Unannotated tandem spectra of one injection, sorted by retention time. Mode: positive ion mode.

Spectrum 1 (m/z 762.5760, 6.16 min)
760.586[456] 185.076[68] 184.073[999]

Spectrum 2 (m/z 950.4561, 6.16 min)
948.504[85] 948.086[60] 947.710[47] 946.635[52] 946.567[55]
909.512[63] 904.421[52] 833.573[142] 832.564[54] 831.561[54]
809.591[168] 808.578[142] 799.546[66] 787.605[76] 786.579[66]
785.574[52] 784.584[138] 783.566[389] 782.569[999] 747.937[54]
724.491[93] 723.496[251] 721.485[54] 720.310[51] 718.280[49]
708.532[49] 649.518[51] 615.481[46] 599.430[46] 593.180[79]
578.513[47] 349.077[47] 326.001[70] 324.993[70] 184.073[104]
146.975[46]

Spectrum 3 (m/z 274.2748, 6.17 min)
274.273[999] 269.872[36] 257.267[116] 248.170[72] 245.069[46]
242.792[57] 216.108[46] 212.027[76] 106.084[82]

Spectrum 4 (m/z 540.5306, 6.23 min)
540.538[297] 538.540[520] 538.400[51] 537.541[559] 520.528[76]
497.377[42] 475.283[51] 424.008[34] 389.851[34] 348.148[34]
324.079[42] 311.300[44] 301.310[64] 300.324[84] 300.303[93]
299.307[633] 284.285[52] 283.283[400] 282.277[999] 281.295[408]
274.282[76] 256.899[37] 255.868[54] 253.319[47] 249.111[42]
223.786[54] 219.138[29] 181.091[37] 177.090[56] 161.993[49]
161.071[83] 118.970[46]

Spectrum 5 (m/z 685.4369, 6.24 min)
685.438[999] 683.453[31] 682.432[23] 673.453[44] 664.463[27]
664.023[17] 645.205[22] 644.407[31] 641.279[23] 618.064[22]
559.516[18] 477.883[22] 410.930[24] 386.233[26] 371.188[34]
302.835[21] 284.247[17] 238.231[21] 184.075[28] 163.069[19]

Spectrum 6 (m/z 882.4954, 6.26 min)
882.488[847] 880.521[100] 879.280[58] 878.680[63] 873.744[61]
824.550[73] 810.597[86] 760.522[56] 757.541[81] 749.277[79]
723.492[65] 627.522[84] 626.251[73] 603.495[96] 602.560[65]
578.247[71] 430.730[56] 369.077[111] 307.976[94] 307.020[58]
306.982[169] 305.980[999] 303.988[148] 293.980[59] 291.193[54]
291.159[63] 290.958[59] 284.000[86] 283.020[132] 246.910[92]
236.031[56] 232.888[61] 224.984[58] 216.928[79] 184.082[94]
162.954[77]

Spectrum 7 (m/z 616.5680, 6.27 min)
614.601[381] 613.604[394] 610.758[460] 581.986[381] 568.536[368]
540.018[631] 510.527[513] 462.121[565] 448.744[894] 407.175[513]
393.972[999] 365.804[381] 330.015[486] 299.142[565] 290.920[421]
264.264[500] 249.959[355] 247.930[355] 228.910[368] 211.089[526]

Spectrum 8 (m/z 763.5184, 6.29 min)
761.588[184] 760.585[327] 185.076[57] 184.073[999]

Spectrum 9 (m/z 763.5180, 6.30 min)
761.590[172] 760.585[365] 185.076[59] 184.073[999]

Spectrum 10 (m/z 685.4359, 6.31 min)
685.436[999] 665.476[5]

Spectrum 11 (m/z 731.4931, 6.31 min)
689.453[47] 688.440[102] 687.447[231] 686.443[143] 479.325[35]
185.076[48] 184.073[999] 176.801[20]

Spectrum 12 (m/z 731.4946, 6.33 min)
728.572[26] 728.482[27] 688.445[67] 687.441[162] 686.442[154]
663.452[40] 619.458[23] 589.553[29] 504.355[21] 337.285[24]
185.072[43] 184.073[999]

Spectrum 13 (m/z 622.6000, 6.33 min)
619.441[78] 605.604[178] 604.607[303] 587.590[72] 577.261[64]
564.549[81] 558.013[93] 540.005[999] 535.363[76] 519.994[62]
478.374[60] 477.987[264] 476.018[80] 416.970[91] 415.966[184]
413.980[105] 395.993[66] 395.242[93] 393.966[163] 374.949[64]
352.939[62] 333.951[62] 331.949[66] 329.954[93] 309.948[89]
291.926[89] 283.249[68] 282.275[83] 279.920[85] 264.270[303]
250.972[81] 207.096[68] 185.943[66] 183.956[62] 164.970[58]
163.000[58]

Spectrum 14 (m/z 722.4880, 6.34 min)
720.599[21] 686.437[156] 685.436[999] 664.458[47] 663.447[105]
608.390[25] 607.392[72] 551.328[37] 495.262[27] 184.072[52]

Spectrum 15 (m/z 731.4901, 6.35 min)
729.568[23] 728.564[27] 728.481[21] 688.449[57] 687.444[216]
686.443[154] 672.610[24] 504.347[21] 367.364[21] 185.076[53]
184.074[999] 117.957[20] 114.063[21] 93.100[24]

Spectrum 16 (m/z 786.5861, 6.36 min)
784.579[32] 783.570[74] 782.569[75] 723.494[32] 185.077[48]
184.073[999]

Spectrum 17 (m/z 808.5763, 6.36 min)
808.582[376] 806.570[28] 751.518[20] 750.516[34] 749.508[82]
626.523[33] 625.521[37] 185.075[57] 184.073[999] 146.981[67]

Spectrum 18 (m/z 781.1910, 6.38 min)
781.191[35] 724.494[70] 723.494[140] 600.499[62] 599.499[70]
577.521[44] 185.075[33] 184.073[999] 146.980[138]

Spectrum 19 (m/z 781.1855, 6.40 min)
781.188[117] 724.505[53] 723.495[146] 599.494[77] 577.523[56]
372.108[22] 357.074[27] 355.068[21] 281.046[21] 185.077[23]
184.073[999] 146.981[98] 124.999[22]

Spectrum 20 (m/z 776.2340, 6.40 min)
774.661[63] 774.589[62] 773.595[176] 773.529[54] 772.631[65]
772.582[118] 723.505[66] 644.606[38] 599.493[135] 597.488[44]
505.104[47] 503.105[48] 447.120[52] 445.119[134] 432.087[64]
430.098[93] 429.096[78] 373.102[71] 372.104[120] 371.100[407]
361.028[54] 360.027[41] 359.022[39] 356.061[50] 355.068[433]
341.014[51] 298.085[48] 297.087[179] 281.050[101] 266.994[43]
223.064[93] 207.033[38] 186.078[38] 184.073[999] 147.065[56]
146.980[40]

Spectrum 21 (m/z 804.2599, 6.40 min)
802.641[56] 802.490[38] 801.575[50] 800.666[79] 800.619[86]
800.513[44] 760.557[34] 750.508[46] 749.505[307] 748.603[39]
748.548[50] 743.580[32] 638.120[35] 626.515[54] 625.512[195]
622.556[34] 603.542[78] 599.508[33] 524.264[32] 506.389[42]
505.355[42] 502.332[33] 478.329[39] 475.346[33] 465.276[38]
337.266[34] 246.876[32] 211.092[31] 185.075[59] 184.072[999]
183.861[29] 149.043[32] 146.980[257] 124.999[31] 123.117[33]
99.076[30]

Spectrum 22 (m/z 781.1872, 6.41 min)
781.191[139] 724.497[44] 723.495[152] 600.507[37] 599.498[98]
577.522[30] 373.098[26] 372.103[34] 371.100[26] 184.073[999]
146.982[76] 86.095[20]

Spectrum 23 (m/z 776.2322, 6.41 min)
776.240[73] 774.653[65] 774.584[60] 773.631[92] 772.600[154]
741.209[57] 723.493[70] 599.500[110] 577.520[64] 503.108[92]
445.119[276] 430.089[92] 429.083[229] 428.912[57] 389.308[82]
374.101[57] 372.104[187] 371.100[428] 361.300[58] 360.030[90]
359.035[65] 357.070[93] 355.070[330] 355.033[57] 324.991[74]
299.064[124] 297.078[126] 289.863[69] 287.011[53] 285.012[78]
281.051[118] 185.075[161] 184.075[999] 146.979[134] 125.000[118]
113.072[61]

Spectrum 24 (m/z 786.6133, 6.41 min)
784.582[31] 783.571[71] 782.568[59] 723.494[23] 185.076[59]
184.073[999] 146.981[23]

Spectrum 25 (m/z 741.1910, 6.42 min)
739.473[56] 738.651[111] 738.569[77] 691.510[70] 681.444[59]
672.602[59] 671.518[81] 671.322[56] 605.536[77] 604.560[70]
559.009[59] 504.101[61] 503.109[174] 486.683[56] 430.092[102]
429.087[167] 405.022[90] 401.746[72] 373.093[63] 361.265[66]
359.032[111] 341.017[63] 337.262[68] 302.048[66] 301.845[79]
301.044[54] 299.058[165] 282.051[90] 281.054[145] 223.066[75]
188.082[68] 184.113[61] 184.073[999] 179.142[75] 149.045[79]
86.096[54]

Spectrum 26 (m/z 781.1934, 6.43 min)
781.185[113] 724.504[53] 723.492[104] 600.501[32] 599.503[109]
577.516[56] 372.106[37] 184.073[999] 146.981[54]

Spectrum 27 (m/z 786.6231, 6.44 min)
784.581[43] 783.570[84] 782.569[59] 724.497[22] 723.494[26]
185.077[57] 184.073[999]

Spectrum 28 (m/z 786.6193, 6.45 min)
784.580[31] 783.574[57] 782.573[55] 724.494[20] 723.496[24]
599.503[26] 185.076[58] 184.073[999]

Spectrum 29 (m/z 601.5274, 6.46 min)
601.530[999] 599.533[90] 598.618[46] 586.590[67] 584.388[85]
579.993[55] 564.379[57] 557.494[96] 544.421[69] 542.425[44]
541.429[78] 506.375[80] 457.401[67] 448.265[57] 369.242[76]
244.843[51] 236.237[76] 101.060[96] 80.950[140]

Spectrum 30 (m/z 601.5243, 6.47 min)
599.352[438] 599.313[512] 569.333[707] 565.019[512] 557.478[634]
554.533[536] 544.467[975] 526.203[585] 525.304[609] 502.322[975]
497.599[999] 483.855[950] 483.455[707] 477.379[561] 386.223[634]
357.970[463] 299.114[561] 276.815[512] 264.275[780] 263.237[731]
260.808[609] 254.819[536] 252.261[707] 240.851[634] 226.856[682]
194.993[463] 184.071[463] 178.124[536]

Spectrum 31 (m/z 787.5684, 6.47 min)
784.575[23] 783.568[28] 185.076[48] 184.073[999]

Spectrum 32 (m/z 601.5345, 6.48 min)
601.529[999] 599.542[41] 599.344[21] 583.474[28] 582.455[51]
574.577[43] 563.416[19] 558.450[26] 557.501[105] 554.019[26]
538.907[19] 507.354[23] 505.371[23] 503.337[33] 488.760[27]
484.383[21] 476.762[45] 476.112[22] 411.239[33] 382.328[31]
308.881[39] 297.816[37] 297.072[36] 282.254[34] 268.994[37]
267.085[30] 255.153[39] 239.090[43] 236.235[26] 197.017[45]
167.000[35] 164.923[24]

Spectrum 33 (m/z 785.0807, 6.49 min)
783.569[97] 782.570[189] 723.494[57] 599.500[31] 185.076[62]
184.073[999] 146.982[31]

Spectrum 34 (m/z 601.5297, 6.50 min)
601.527[999] 599.547[51] 599.467[54] 570.943[64] 559.408[64]
558.513[90] 557.502[57] 553.509[59] 544.460[80] 508.266[67]
506.384[121] 503.278[118] 482.363[41] 466.244[57] 449.360[41]
407.924[51] 345.352[72] 316.031[62] 282.280[75] 264.291[118]
252.995[51] 242.835[44] 239.031[64] 141.162[116] 101.062[108]
95.086[70]

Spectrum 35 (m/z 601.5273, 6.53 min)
601.530[999] 599.521[37] 562.031[70] 558.502[59] 557.517[65]
557.490[43] 542.024[50] 530.974[61] 507.360[48] 480.806[43]
478.307[52] 477.276[43] 445.215[55] 433.249[33] 388.977[43]
388.365[61] 378.873[39] 315.918[59] 313.048[30] 312.972[41]
303.247[57] 298.121[70] 279.170[65] 264.261[72] 264.212[44]
237.111[46] 211.091[54]

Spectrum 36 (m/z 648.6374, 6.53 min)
647.116[111] 646.610[115] 645.618[288] 645.544[138] 645.350[65]
645.235[62] 635.638[56] 634.919[79] 633.635[318] 632.633[206]
631.621[737] 630.625[377] 627.529[92] 585.507[52] 577.430[111]
558.480[79] 527.969[75] 439.375[170] 439.266[72] 434.215[82]
400.064[69] 369.955[79] 366.368[105] 363.064[79] 342.877[79]
283.271[85] 282.282[193] 265.270[193] 264.267[999] 263.046[52]
262.251[252] 252.264[95] 250.248[98] 243.117[52] 169.874[92]
158.986[105]

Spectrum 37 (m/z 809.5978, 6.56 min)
809.587[290] 807.623[23] 806.578[28] 751.513[41] 750.511[86]
749.509[189] 626.521[51] 625.518[118] 604.542[45] 603.534[69]
185.075[67] 184.073[999] 146.980[137]

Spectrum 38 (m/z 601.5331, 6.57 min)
601.530[999] 599.445[20] 599.354[29] 558.510[21] 521.987[24]
518.977[32] 484.202[35] 410.118[19] 381.232[28] 313.231[29]
302.925[30] 295.133[36] 282.277[19] 264.861[24] 80.948[52]

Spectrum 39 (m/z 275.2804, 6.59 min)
275.281[999] 259.119[476]

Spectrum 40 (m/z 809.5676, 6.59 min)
750.508[67] 749.511[209] 626.524[84] 625.519[173] 604.531[22]
603.534[64] 185.075[51] 184.073[999] 166.063[23] 146.980[109]

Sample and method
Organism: Homo sapiens
Mass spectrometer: maXis
Study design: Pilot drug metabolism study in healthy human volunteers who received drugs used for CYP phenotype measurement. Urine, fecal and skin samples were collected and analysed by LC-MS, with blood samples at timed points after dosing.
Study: DrugMetabolism
Tags: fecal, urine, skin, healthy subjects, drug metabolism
